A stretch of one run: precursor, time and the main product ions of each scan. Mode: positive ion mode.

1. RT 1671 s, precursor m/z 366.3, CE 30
* 66.1;509
* 71.6;463
* 100.4;506
* 133.1;607
* 148.4;505
* 222.4;999
* 222.4;956
* 225.1;754
* 225.1;577
* 281.0;489

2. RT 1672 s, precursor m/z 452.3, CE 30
* 71.1;600
* 71.1;597
* 71.1;540
* 74.1;584
* 84.6;511
* 134.9;550
* 221.6;898
* 223.8;999
* 223.9;918
* 301.5;805

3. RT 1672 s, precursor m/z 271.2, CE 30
* 68.2;336
* 68.2;457
* 74.1;322
* 74.1;387
* 91.3;330
* 102.1;318
* 120.9;319
* 165.9;343
* 221.8;999
* 221.8;596

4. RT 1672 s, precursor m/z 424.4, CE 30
* 57.8;344
* 63.5;330
* 66.1;391
* 73.3;314
* 77.9;354
* 98.3;331
* 162.9;314
* 221.8;999
* 221.8;622
* 225.1;423

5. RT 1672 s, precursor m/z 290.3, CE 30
* 61.1;552
* 61.1;534
* 63.5;528
* 68.7;547
* 79.1;518
* 79.4;508
* 86.9;506
* 128.6;541
* 168.9;530
* 223.5;999

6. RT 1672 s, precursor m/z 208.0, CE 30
* 53.0;793
* 53.1;771
* 60.7;829
* 68.7;798
* 71.8;790
* 81.1;758
* 81.3;801
* 108.8;712
* 153.9;999

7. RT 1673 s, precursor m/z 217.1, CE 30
* 62.9;999
* 68.1;811
* 68.2;926
* 102.4;941
* 111.3;821
* 137.4;770
* 142.3;821
* 143.3;739
* 154.1;751
* 179.2;733

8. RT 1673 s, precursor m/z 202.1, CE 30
* 54.8;879
* 60.6;965
* 63.0;999
* 65.5;957
* 68.3;923
* 77.4;950
* 120.0;947
* 122.7;923
* 136.0;941
* 141.1;964

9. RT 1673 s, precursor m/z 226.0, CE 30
* 63.5;806
* 71.9;783
* 89.7;806
* 103.1;906
* 113.1;814
* 135.2;900
* 163.1;855
* 173.2;999
* 174.6;933
* 203.0;935

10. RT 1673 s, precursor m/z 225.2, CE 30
* 50.1;306
* 54.2;320
* 54.5;308
* 60.0;329
* 62.6;312
* 81.7;336
* 135.6;355
* 143.2;394
* 170.8;417
* 223.2;999

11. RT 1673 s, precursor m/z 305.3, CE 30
* 55.2;462
* 90.2;589
* 108.9;524
* 111.0;477
* 128.4;452
* 130.1;490
* 223.2;999
* 224.0;481
* 294.2;457
* 301.5;585

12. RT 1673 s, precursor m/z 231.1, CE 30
* 62.8;436
* 68.0;693
* 74.1;480
* 77.3;526
* 83.1;510
* 102.1;606
* 174.6;558
* 180.1;493
* 225.7;999
* 225.7;645

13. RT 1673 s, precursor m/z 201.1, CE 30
* 54.0;862
* 65.5;790
* 65.6;800
* 65.6;882
* 68.2;999
* 68.3;781
* 70.5;818
* 77.4;918
* 96.2;986
* 97.5;817

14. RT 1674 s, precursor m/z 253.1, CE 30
* 65.4;603
* 65.4;513
* 68.1;625
* 71.0;485
* 71.0;616
* 102.1;643
* 102.3;486
* 112.3;527
* 222.6;465
* 223.9;999

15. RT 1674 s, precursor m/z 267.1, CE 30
* 74.7;706
* 78.0;657
* 78.1;635
* 115.9;666
* 120.8;726
* 197.0;670
* 223.9;973
* 223.9;704
* 225.1;999
* 254.6;633

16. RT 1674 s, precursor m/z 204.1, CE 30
* 56.6;823
* 61.3;859
* 64.6;866
* 66.0;848
* 66.2;803
* 77.9;999
* 92.5;796
* 139.2;871
* 199.5;936

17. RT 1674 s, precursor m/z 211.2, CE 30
* 62.9;907
* 65.5;935
* 68.1;862
* 68.2;976
* 71.0;968
* 71.0;990
* 80.1;894
* 84.5;999
* 87.5;893
* 92.8;902

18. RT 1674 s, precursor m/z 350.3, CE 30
* 68.2;321
* 68.2;353
* 74.0;317
* 91.1;315
* 137.1;309
* 222.1;631
* 222.1;999
* 273.2;304
* 299.6;321
* 301.5;355

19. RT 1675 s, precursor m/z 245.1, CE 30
* 56.7;237
* 58.1;184
* 68.2;201
* 77.2;197
* 82.6;194
* 88.5;192
* 102.0;204
* 196.2;183
* 221.5;999
* 240.3;191

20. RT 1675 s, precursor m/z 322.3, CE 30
* 61.9;640
* 66.0;645
* 71.7;624
* 170.3;635
* 174.0;649
* 222.9;660
* 223.0;999
* 225.1;664
* 225.1;755
* 301.5;834

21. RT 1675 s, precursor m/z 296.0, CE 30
* 51.4;234
* 71.0;308
* 88.5;245
* 94.9;234
* 117.7;260
* 126.9;257
* 151.6;234
* 152.2;267
* 193.3;260
* 222.4;999

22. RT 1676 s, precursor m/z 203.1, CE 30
* 55.9;782
* 56.3;744
* 65.4;844
* 65.5;761
* 68.1;865
* 92.7;797
* 95.8;817
* 102.0;840
* 125.2;817
* 131.2;999

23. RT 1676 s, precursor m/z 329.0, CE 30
* 58.6;490
* 63.3;600
* 68.4;494
* 115.3;524
* 120.2;502
* 158.6;489
* 224.5;999
* 224.5;838
* 244.8;495
* 301.5;571

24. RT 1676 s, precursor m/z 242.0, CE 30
* 174.9;831
* 224.5;647
* 224.5;999
* 240.2;763

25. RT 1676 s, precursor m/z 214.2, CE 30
* 65.4;967
* 73.8;826
* 74.1;866
* 77.3;900
* 93.0;893
* 109.3;940
* 115.5;999
* 118.6;789
* 159.0;933
* 161.4;815

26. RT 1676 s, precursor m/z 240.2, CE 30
* 56.5;758
* 58.6;722
* 63.5;759
* 65.9;750
* 66.9;807
* 102.1;736
* 108.4;742
* 209.7;736
* 224.5;999
* 224.5;723

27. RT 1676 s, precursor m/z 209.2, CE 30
* 55.4;791
* 71.6;849
* 76.7;805
* 79.7;775
* 91.1;862
* 98.7;849
* 115.3;853
* 131.4;999
* 149.6;767
* 150.7;800

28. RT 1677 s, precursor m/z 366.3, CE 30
* 51.8;492
* 60.8;515
* 77.4;569
* 97.0;492
* 102.5;490
* 110.9;537
* 144.7;578
* 158.7;572
* 159.0;496
* 225.3;999

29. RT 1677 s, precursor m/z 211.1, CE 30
* 62.3;902
* 62.9;821
* 62.9;851
* 65.5;864
* 68.2;999
* 74.0;888
* 80.7;866
* 83.0;861
* 155.1;851
* 170.2;862

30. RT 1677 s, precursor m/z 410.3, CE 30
* 63.0;385
* 63.4;315
* 74.7;350
* 105.4;312
* 108.4;300
* 120.4;330
* 137.3;367
* 221.9;999
* 276.0;328
* 351.9;314

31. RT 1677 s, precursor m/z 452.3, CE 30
* 61.0;251
* 67.2;247
* 118.5;304
* 153.6;281
* 221.6;999
* 225.1;376
* 225.1;309
* 301.5;323
* 326.8;267
* 369.8;279

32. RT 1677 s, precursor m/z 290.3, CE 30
* 62.9;627
* 65.4;642
* 68.1;634
* 68.1;581
* 71.0;635
* 74.0;645
* 175.4;596
* 223.8;764
* 223.9;999
* 233.0;597

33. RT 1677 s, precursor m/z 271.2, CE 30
* 60.6;774
* 68.6;842
* 71.6;796
* 77.9;818
* 80.0;805
* 93.4;836
* 149.9;829
* 176.6;976
* 191.6;791
* 225.1;999

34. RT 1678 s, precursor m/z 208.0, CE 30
* 68.8;737
* 68.8;777
* 84.8;999
* 88.5;795
* 93.4;782
* 93.8;847
* 94.7;730
* 130.5;917
* 142.0;733
* 204.1;712

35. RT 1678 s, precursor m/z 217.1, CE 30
* 58.8;766
* 60.5;759
* 63.5;999
* 89.2;875
* 130.1;840
* 156.6;930
* 192.3;998

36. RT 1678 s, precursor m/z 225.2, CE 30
* 56.9;149
* 71.1;152
* 76.1;151
* 87.0;147
* 88.7;152
* 101.5;163
* 115.3;151
* 201.2;166
* 207.7;145
* 221.2;999

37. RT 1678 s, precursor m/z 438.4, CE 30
* 92.8;372
* 110.9;351
* 139.5;362
* 150.4;312
* 221.7;618
* 221.7;999
* 225.2;344
* 292.3;334
* 301.5;426
* 308.8;348

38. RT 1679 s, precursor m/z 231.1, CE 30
* 60.1;281
* 77.3;271
* 83.5;336
* 84.6;256
* 102.4;270
* 138.3;240
* 149.6;283
* 167.8;300
* 173.0;294
* 223.2;999

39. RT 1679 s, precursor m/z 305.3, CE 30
* 60.8;557
* 64.2;593
* 66.0;665
* 74.8;619
* 89.0;549
* 175.4;628
* 216.9;560
* 223.2;999
* 225.1;809
* 301.5;673

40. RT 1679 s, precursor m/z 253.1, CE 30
* 50.1;497
* 58.1;449
* 62.0;484
* 62.5;460
* 62.9;516
* 68.0;492
* 96.4;524
* 123.1;515
* 125.4;474
* 225.7;999

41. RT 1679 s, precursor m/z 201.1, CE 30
* 60.6;863
* 62.7;921
* 62.8;892
* 73.7;839
* 75.6;999
* 77.1;845
* 88.3;861
* 123.8;836
* 147.1;855
* 195.8;914

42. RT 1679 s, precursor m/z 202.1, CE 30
* 56.7;706
* 63.4;847
* 65.9;827
* 68.6;899
* 74.8;814
* 77.8;999
* 92.7;845
* 95.0;832
* 110.3;764
* 146.1;740

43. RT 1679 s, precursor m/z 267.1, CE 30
* 50.2;426
* 62.4;421
* 62.8;484
* 65.3;500
* 74.0;503
* 98.3;415
* 103.7;428
* 124.8;420
* 186.3;412
* 225.6;999

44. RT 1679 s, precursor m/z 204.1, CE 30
* 55.4;830
* 60.9;826
* 68.7;724
* 108.4;741
* 108.6;708
* 127.5;746
* 182.0;763
* 186.6;999
* 188.2;765
* 197.8;777

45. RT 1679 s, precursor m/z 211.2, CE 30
* 65.5;995
* 68.2;999
* 74.0;784
* 77.6;826
* 82.8;792
* 87.2;756
* 102.5;802
* 125.7;793
* 170.8;812
* 208.7;766

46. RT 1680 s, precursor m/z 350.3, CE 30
* 66.0;615
* 68.8;498
* 71.6;493
* 74.7;578
* 77.7;591
* 81.5;533
* 222.6;539
* 222.6;999
* 301.5;736
* 305.9;561

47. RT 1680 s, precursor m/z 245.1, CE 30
* 51.7;197
* 58.3;207
* 62.8;246
* 73.8;199
* 84.5;201
* 88.4;199
* 89.4;193
* 133.0;206
* 222.1;348
* 222.1;999

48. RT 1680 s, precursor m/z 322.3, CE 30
* 62.8;199
* 68.2;195
* 68.3;195
* 74.1;200
* 93.6;198
* 140.5;200
* 197.7;197
* 221.4;999
* 301.5;281
* 311.0;195

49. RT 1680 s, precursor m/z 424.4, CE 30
* 65.3;501
* 74.0;427
* 74.0;489
* 92.7;431
* 163.7;401
* 205.1;411
* 224.8;999
* 231.1;401
* 281.5;531
* 321.0;410

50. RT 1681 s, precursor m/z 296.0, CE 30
* 65.1;329
* 65.1;412
* 70.6;349
* 73.5;326
* 80.3;336
* 138.7;338
* 150.9;317
* 162.4;336
* 187.9;353
* 225.2;999

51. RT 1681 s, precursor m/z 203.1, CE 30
* 62.8;999
* 62.8;801
* 64.0;770
* 64.4;753
* 66.8;754
* 84.7;814
* 119.4;803
* 128.7;765
* 167.4;807
* 167.5;938

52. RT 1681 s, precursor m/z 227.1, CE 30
* 54.3;119
* 55.7;124
* 60.4;137
* 65.5;124
* 68.2;127
* 71.1;115
* 77.4;117
* 170.7;115
* 207.1;132
* 220.8;999

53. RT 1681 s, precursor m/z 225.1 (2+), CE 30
* 63.4;633
* 65.9;592
* 70.6;569
* 74.6;577
* 81.7;555
* 89.1;577
* 193.9;582
* 224.9;999
* 225.1;627
* 239.2;587

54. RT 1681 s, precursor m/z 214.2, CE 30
* 62.9;829
* 68.1;815
* 70.9;919
* 71.0;948
* 74.1;810
* 77.3;816
* 77.4;971
* 113.9;999
* 131.8;816
* 166.1;835

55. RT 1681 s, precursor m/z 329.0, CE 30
* 64.9;256
* 65.3;240
* 68.1;304
* 74.0;240
* 74.0;242
* 117.3;252
* 194.2;259
* 199.4;243
* 222.5;999
* 301.5;259

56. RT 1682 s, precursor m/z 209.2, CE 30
* 58.8;774
* 61.1;967
* 63.2;999
* 63.5;956
* 67.7;858
* 68.8;834
* 78.0;874
* 92.7;766
* 102.1;858
* 129.6;814

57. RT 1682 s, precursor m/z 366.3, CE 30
* 51.1;535
* 56.4;481
* 59.2;484
* 129.4;534
* 137.2;472
* 209.7;522
* 222.4;532
* 224.5;557
* 224.5;999
* 348.7;493

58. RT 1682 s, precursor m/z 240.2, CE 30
* 58.8;697
* 66.1;813
* 115.9;553
* 122.7;617
* 141.8;560
* 170.3;592
* 172.0;557
* 191.2;586
* 224.5;999
* 225.1;767

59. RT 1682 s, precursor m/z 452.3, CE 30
* 65.5;410
* 71.0;397
* 74.1;400
* 131.1;369
* 164.8;370
* 209.4;419
* 215.3;390
* 221.9;778
* 221.9;999
* 301.5;624

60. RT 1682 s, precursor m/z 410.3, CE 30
* 61.0;342
* 68.7;424
* 89.7;355
* 115.3;395
* 183.3;370
* 221.9;999
* 221.9;336
* 225.1;406
* 225.1;466
* 301.5;377

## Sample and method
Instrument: Thermo Q Exactive HF-X Orbitrap
This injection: run type: pooled QC; method: reversed phase C30, polarity switching; sample source: Plasma VLDL Fraction; sec fraction: QC Pool; material: Blood (plasma)
Title: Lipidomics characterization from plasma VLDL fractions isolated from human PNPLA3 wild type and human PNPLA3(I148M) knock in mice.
